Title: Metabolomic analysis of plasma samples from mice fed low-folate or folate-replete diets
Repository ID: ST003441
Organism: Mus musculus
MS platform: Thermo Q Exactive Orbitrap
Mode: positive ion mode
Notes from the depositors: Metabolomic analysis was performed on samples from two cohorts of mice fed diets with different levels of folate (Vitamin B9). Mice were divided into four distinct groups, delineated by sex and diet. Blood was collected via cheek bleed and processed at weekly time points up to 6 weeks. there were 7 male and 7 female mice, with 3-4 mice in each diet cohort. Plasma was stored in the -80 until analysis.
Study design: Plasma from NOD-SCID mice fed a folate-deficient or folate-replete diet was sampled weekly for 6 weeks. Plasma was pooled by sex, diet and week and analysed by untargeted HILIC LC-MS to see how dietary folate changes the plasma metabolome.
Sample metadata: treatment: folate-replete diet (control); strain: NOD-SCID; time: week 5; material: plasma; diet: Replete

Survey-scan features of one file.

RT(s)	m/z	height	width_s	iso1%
339	146.060	9.6e4	17	-
339	237.048	7.3e4	8	-
339	849.728	6.7e4	9	-
339	387.153	6.6e4	19	-
341	138.116	3.9e5	15	-
341	192.066	2.9e5	21	-
341	370.233	2.9e5	40	22
341	135.096	2.2e5	14	-
341	86.094	1.9e5	12	-
341	86.075	9.5e4	8	-
341	873.450	7.3e4	5	-
342	136.076	1.6e5	23	-
342	235.050	1.2e5	15	-
342	521.329	1.1e5	16	-
342	303.228	7.4e4	16	-
342	444.270	7.2e4	9	-
342	316.137	6.5e4	25	-
342	705.581	6.5e4	7	-
343	84.396	1.1e5	8	-
343	210.079	1.1e5	21	-
343	96.863	8.3e4	8	-
343	86.951	7.0e4	8	-
343	96.901	6.7e4	9	-
343	181.122	6.1e4	6	-
344	120.081	7.0e5	16	-
344	132.098	3.2e5	13	-
344	248.170	3.1e5	232	-
344	132.107	2.8e5	20	-
344	860.420	2.3e5	5	-
344	129.066	1.7e5	28	-
344	92.676	9.7e4	9	-
344	92.601	9.2e4	22	-
344	231.074	8.9e4	19	-
344	96.826	6.8e4	12	-
344	815.694	6.7e4	9	-
345	176.066	3.5e5	21	-
345	173.128	1.9e5	19	-
345	132.062	1.8e5	17	-
345	133.108	1.2e5	9	-
345	988.851	8.1e4	15	-
345	234.918	7.1e4	19	-
345	244.133	6.7e4	21	-
345	805.071	6.2e4	12	-
346	873.115	2.1e5	17	-
346	84.508	1.5e5	14	-
346	86.099	1.3e5	10	-
346	303.071	9.9e4	13	-
346	86.951	8.2e4	8	-
346	119.086	8.0e4	23	-
346	744.553	7.7e4	9	-
346	897.773	7.6e4	8	-
348	872.782	5.1e5	15	52
348	804.403	1.7e5	34	-
348	87.510	9.5e4	15	-
348	866.095	8.8e4	13	-
348	87.093	8.8e4	19	-
348	116.107	8.8e4	22	-
348	520.340	8.4e4	13	-
349	621.563	3.3e5	19	-
349	842.401	3.0e5	27	-
349	860.754	1.7e5	15	89
349	77.079	1.4e5	16	-
349	229.118	1.3e5	23	-
349	138.066	8.4e4	6	-
349	875.787	8.1e4	15	-
349	142.050	7.6e4	10	-
349	536.166	7.2e4	24	-
349	900.800	7.1e4	6	-
349	169.122	6.3e4	7	-
349	774.596	6.2e4	15	-
350	187.058	1.8e5	13	-
350	84.508	1.7e5	22	-
350	203.122	1.2e5	25	-
350	212.128	9.8e4	10	-
350	875.121	9.3e4	15	-
350	226.107	9.1e4	10	-
350	396.168	7.8e4	15	-
350	123.117	7.2e4	13	-
350	210.899	7.1e4	14	-
350	838.627	6.2e4	14	-
351	85.028	5.6e5	8	-
351	836.410	4.3e5	28	-
351	158.081	1.5e5	15	-
351	124.039	1.1e5	19	-
351	831.077	8.4e4	13	-
351	788.669	7.3e4	19	-
351	84.620	6.6e4	15	-
352	204.113	6.1e5	8	-
352	204.109	2.3e5	10	-
352	204.202	2.2e5	10	-
352	151.144	1.5e5	10	-
352	128.954	1.2e5	27	-
352	336.180	9.8e4	16	-
352	127.050	9.3e4	7	-
352	336.193	8.8e4	53	-
352	127.039	7.8e4	21	-
352	86.951	7.4e4	9	-
352	227.103	6.4e4	23	-
353	840.398	2.1e5	33	154
353	878.270	1.4e5	9	-
